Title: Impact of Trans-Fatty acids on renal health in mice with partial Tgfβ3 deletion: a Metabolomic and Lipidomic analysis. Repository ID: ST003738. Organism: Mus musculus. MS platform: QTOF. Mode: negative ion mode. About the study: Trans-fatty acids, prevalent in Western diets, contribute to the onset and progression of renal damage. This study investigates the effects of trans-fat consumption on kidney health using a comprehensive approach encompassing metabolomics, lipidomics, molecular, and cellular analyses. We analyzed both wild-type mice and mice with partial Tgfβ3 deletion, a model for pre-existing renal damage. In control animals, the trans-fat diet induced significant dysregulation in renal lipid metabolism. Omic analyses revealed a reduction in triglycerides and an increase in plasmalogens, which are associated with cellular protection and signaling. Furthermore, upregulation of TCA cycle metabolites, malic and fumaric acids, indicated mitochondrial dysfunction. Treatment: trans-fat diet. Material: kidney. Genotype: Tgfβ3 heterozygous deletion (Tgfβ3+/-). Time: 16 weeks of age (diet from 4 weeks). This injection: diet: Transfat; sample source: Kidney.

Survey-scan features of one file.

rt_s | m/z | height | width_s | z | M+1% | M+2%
769 | 822.538 | 3.0e3 | 17 | 1 | 48 | -
769 | 743.487 | 1.5e3 | 40 | - | - | -
772 | 773.524 | 2.5e3 | 29 | - | - | -
772 | 818.518 | 1.3e3 | 39 | - | - | -
772 | 411.385 | 8.7e2 | 20 | - | - | -
774 | 804.480 | 1.6e3 | 27 | - | - | -
774 | 887.500 | 9.3e2 | 27 | - | - | -
774 | 338.875 | 9.0e2 | 47 | - | - | -
776 | 401.975 | 9.1e2 | 222 | - | - | -
777 | 839.506 | 1.4e3 | 36 | 1 | 52 | -
777 | 256.953 | 8.8e2 | 9 | - | - | -
778 | 256.935 | 1.2e3 | 73 | - | - | -
779 | 977.020 | 1.5e3 | 14 | 2 | 125 | -
779 | 176.952 | 1.1e3 | 28 | - | - | -
779 | 378.919 | 1.0e3 | 65 | - | - | -
779 | 162.839 | 9.9e2 | 47 | - | - | -
780 | 180.918 | 1.1e3 | 44 | - | - | -
781 | 370.003 | 1.9e3 | 249 | 1 | 32 | -
781 | 288.936 | 8.9e2 | 68 | - | - | -
782 | 916.529 | 1.2e3 | 31 | 1 | 68 | -
782 | 316.948 | 9.6e2 | 64 | - | - | -
782 | 376.950 | 9.4e2 | 17 | - | - | -
782 | 255.942 | 9.4e2 | 45 | - | - | -
783 | 681.059 | 1.7e3 | 255 | - | - | -
783 | 129.976 | 1.0e3 | 45 | - | - | -
783 | 935.594 | 9.9e2 | 25 | - | - | -
783 | 805.520 | 8.8e2 | 14 | - | - | -
785 | 832.545 | 2.1e3 | 37 | - | - | -
785 | 352.860 | 1.3e3 | 61 | - | - | -
785 | 949.502 | 1.0e3 | 30 | - | - | -
786 | 90.905 | 1.1e3 | 59 | - | - | -
787 | 892.525 | 1.9e3 | 7 | - | - | -
788 | 810.514 | 1.5e3 | 11 | 1 | 52 | -
788 | 865.522 | 9.1e2 | 20 | 1 | 60 | -
788 | 329.958 | 9.1e2 | 46 | - | - | -
789 | 694.481 | 2.1e3 | 15 | 1 | 42 | -
789 | 473.400 | 1.6e3 | 53 | - | - | -
789 | 768.505 | 1.1e3 | 40 | - | - | -
789 | 168.989 | 1.0e3 | 175 | - | - | -
790 | 868.531 | 3.3e3 | 42 | - | - | -
791 | 444.021 | 9.1e2 | 226 | - | - | -
792 | 901.506 | 1.4e3 | 26 | - | - | -
792 | 873.159 | 1.2e3 | 96 | - | - | -
792 | 243.890 | 1.0e3 | 91 | - | - | -
792 | 734.534 | 1.0e3 | 36 | - | - | -
793 | 993.491 | 1.4e3 | 18 | 1 | 61 | -
793 | 855.498 | 1.3e3 | 30 | - | - | -
793 | 352.855 | 1.2e3 | 8 | - | - | -
794 | 310.964 | 1.5e3 | 147 | - | - | -
794 | 874.150 | 1.1e3 | 94 | - | - | -
794 | 812.543 | 9.6e2 | 21 | - | - | -
795 | 926.509 | 2.2e3 | 20 | 1 | 43 | -
796 | 854.495 | 2.3e3 | 23 | - | - | -
796 | 936.516 | 1.3e3 | 54 | 1 | 49 | -
797 | 810.551 | 1.6e3 | 13 | - | - | -
797 | 893.484 | 1.2e3 | 24 | - | - | -
798 | 892.086 | 2.2e3 | 97 | - | - | -
799 | 68.996 | 9.5e2 | 68 | - | - | -
799 | 741.524 | 9.2e2 | 35 | - | - | -
800 | 806.541 | 1.9e3 | 17 | 1 | 63 | -
800 | 159.894 | 1.2e3 | 203 | - | - | -
801 | 877.553 | 1.2e3 | 11 | - | - | -
801 | 818.569 | 1.1e3 | 13 | - | - | -
801 | 97.932 | 1.1e3 | 237 | - | - | -
801 | 758.534 | 9.6e2 | 27 | - | - | -
802 | 942.546 | 2.2e3 | 25 | 1 | 66 | -
803 | 895.594 | 1.7e3 | 12 | 1 | 53 | -
803 | 130.944 | 1.6e3 | 25 | - | - | -
803 | 893.086 | 1.6e3 | 88 | - | - | -
803 | 888.123 | 1.3e3 | 95 | - | - | -
803 | 832.501 | 1.1e3 | 17 | - | - | -
804 | 128.933 | 9.9e2 | 80 | - | - | -
805 | 661.369 | 2.3e3 | 14 | 1 | 49 | 77
805 | 756.476 | 9.3e2 | 25 | - | - | -
806 | 679.432 | 2.2e3 | 13 | 1 | 31 | -
806 | 668.451 | 2.1e3 | 12 | 1 | 41 | -
806 | 784.549 | 1.7e3 | 34 | - | - | -
806 | 225.006 | 1.1e3 | 36 | - | - | -
806 | 61.989 | 1.1e3 | 11 | - | - | -
806 | 669.403 | 1.0e3 | 10 | - | - | -
806 | 906.110 | 9.9e2 | 125 | - | - | -
806 | 875.150 | 9.7e2 | 124 | - | - | -
807 | 749.415 | 1.7e3 | 10 | 1 | 52 | -
807 | 755.462 | 8.8e2 | 11 | - | - | -
808 | 626.474 | 1.5e3 | 12 | - | - | -
808 | 895.083 | 1.3e3 | 96 | - | - | -
808 | 670.480 | 9.9e2 | 27 | - | - | -
812 | 894.083 | 2.0e3 | 90 | - | - | -
813 | 793.605 | 1.2e3 | 15 | - | - | -
813 | 785.552 | 9.5e2 | 25 | - | - | -
813 | 829.506 | 9.2e2 | 9 | - | - | -
814 | 904.112 | 3.0e3 | 121 | 1 | 61 | -
814 | 1112.730 | 1.4e3 | 11 | 1 | 59 | -
814 | 184.878 | 9.1e2 | 20 | - | - | -
815 | 199.900 | 1.9e3 | 94 | - | - | -
815 | 791.589 | 1.4e3 | 20 | 1 | 55 | -
815 | 166.866 | 1.3e3 | 198 | - | - | -
815 | 954.499 | 9.3e2 | 62 | - | - | -
815 | 896.080 | 8.6e2 | 105 | - | - | -
816 | 912.518 | 3.8e3 | 22 | 1 | 49 | -
